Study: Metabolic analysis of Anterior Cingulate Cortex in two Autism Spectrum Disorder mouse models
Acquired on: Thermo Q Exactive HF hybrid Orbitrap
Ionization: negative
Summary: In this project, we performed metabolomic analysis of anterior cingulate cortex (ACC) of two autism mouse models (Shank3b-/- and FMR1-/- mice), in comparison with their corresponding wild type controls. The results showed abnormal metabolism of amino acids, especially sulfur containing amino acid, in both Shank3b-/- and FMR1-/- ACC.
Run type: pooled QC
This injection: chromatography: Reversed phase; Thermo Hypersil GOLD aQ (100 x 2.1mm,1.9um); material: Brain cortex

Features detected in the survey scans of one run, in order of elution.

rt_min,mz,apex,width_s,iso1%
16.71,878.603,9.9e4,31,-
16.71,646.455,8.8e4,10,-
16.71,672.471,7.1e4,9,-
16.71,962.523,5.8e4,4,-
16.71,800.664,3.7e4,9,-
16.71,922.477,3.7e4,7,-
16.71,800.563,3.6e4,6,-
16.71,871.695,3.4e4,8,-
16.72,727.456,1.3e5,10,44
16.72,862.563,9.5e4,11,78
16.72,845.520,9.3e4,9,-
16.72,846.443,7.6e4,7,69
16.72,746.898,4.3e4,4,-
16.72,851.525,3.1e4,7,-
16.72,900.447,3.0e4,6,-
16.73,841.505,1.5e5,11,35
16.73,872.568,1.5e5,12,49
16.73,781.559,1.0e5,8,-
16.73,878.552,5.9e4,8,48
16.73,746.146,5.7e4,6,45
16.73,696.471,4.9e4,9,-
16.73,1004.588,3.8e4,7,-
16.73,810.677,3.2e4,5,-
16.73,967.526,3.0e4,8,-
16.73,709.446,2.9e4,4,-
16.73,636.459,2.8e4,6,-
16.73,798.568,2.7e4,6,-
16.73,812.546,2.8e5,11,-
16.73,717.449,7.2e4,7,51
16.73,804.474,6.0e4,5,-
16.73,793.468,5.5e4,6,-
16.73,780.519,3.6e4,8,-
16.73,740.524,3.3e4,8,-
16.73,829.572,2.9e4,7,-
16.74,828.519,1.9e5,9,53
16.74,844.516,1.8e5,10,-
16.74,816.531,1.5e5,8,40
16.74,808.669,1.5e5,12,-
16.74,913.512,6.6e4,9,40
16.74,801.612,6.1e4,10,-
